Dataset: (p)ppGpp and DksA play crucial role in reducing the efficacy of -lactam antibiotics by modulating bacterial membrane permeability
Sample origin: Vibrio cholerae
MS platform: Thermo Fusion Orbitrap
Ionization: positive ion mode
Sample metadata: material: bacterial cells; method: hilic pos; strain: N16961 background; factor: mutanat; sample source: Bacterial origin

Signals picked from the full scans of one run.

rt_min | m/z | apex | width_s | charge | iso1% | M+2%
18.16 | 215.164 | 7.0e3 | 108 | - | - | -
18.16 | 286.238 | 6.8e3 | 18 | - | - | -
18.16 | 263.249 | 6.7e3 | 27 | - | - | -
18.16 | 485.074 | 6.2e3 | 53 | - | - | -
18.16 | 143.036 | 5.1e3 | 80 | - | - | -
18.16 | 352.762 | 4.7e3 | 100 | - | - | -
18.19 | 199.169 | 4.7e4 | 348 | - | - | -
18.19 | 469.277 | 6.9e3 | 309 | - | - | -
18.19 | 183.138 | 4.9e3 | 53 | - | - | -
18.22 | 175.133 | 9.5e3 | 90 | - | - | -
18.22 | 227.201 | 5.5e3 | 66 | - | - | -
18.22 | 306.272 | 4.6e3 | 87 | - | - | -
18.25 | 171.138 | 1.3e4 | 220 | - | - | -
18.25 | 195.123 | 9.5e3 | 9 | - | - | -
18.25 | 125.096 | 8.5e3 | 62 | - | - | -
18.25 | 263.249 | 7.4e3 | 12 | - | - | -
18.28 | 81.070 | 8.2e3 | 192 | - | - | -
18.28 | 118.069 | 6.9e3 | 126 | - | - | -
18.31 | 420.319 | 3.4e4 | 660 | - | - | -
18.34 | 288.225 | 1.1e4 | 211 | - | - | -
18.37 | 446.120 | 3.2e4 | 218 | - | - | -
18.37 | 137.133 | 2.2e4 | 238 | - | - | -
18.40 | 255.232 | 1.2e4 | 124 | - | - | -
18.40 | 226.159 | 5.7e3 | 115 | - | - | -
18.43 | 466.140 | 2.1e4 | 204 | - | - | -
18.43 | 283.263 | 5.5e3 | 208 | - | - | -
18.43 | 348.311 | 4.8e3 | 183 | - | - | -
18.43 | 392.288 | 4.5e3 | 147 | - | - | -
18.46 | 153.127 | 1.8e4 | 206 | - | - | -
18.46 | 256.191 | 5.3e3 | 165 | - | - | -
18.49 | 140.115 | 9.5e3 | 185 | - | - | -
18.49 | 211.169 | 5.2e3 | 133 | - | - | -
18.52 | 304.248 | 7.5e4 | 353 | - | - | -
18.52 | 136.022 | 2.3e4 | 332 | - | - | -
18.52 | 195.123 | 8.2e3 | 18 | - | - | -
18.55 | 85.101 | 2.3e4 | 603 | - | - | -
18.55 | 271.227 | 1.1e4 | 179 | - | - | -
18.55 | 143.107 | 1.1e4 | 73 | - | - | -
18.55 | 326.851 | 5.0e3 | 25 | - | - | -
18.58 | 234.243 | 9.2e3 | 188 | - | - | -
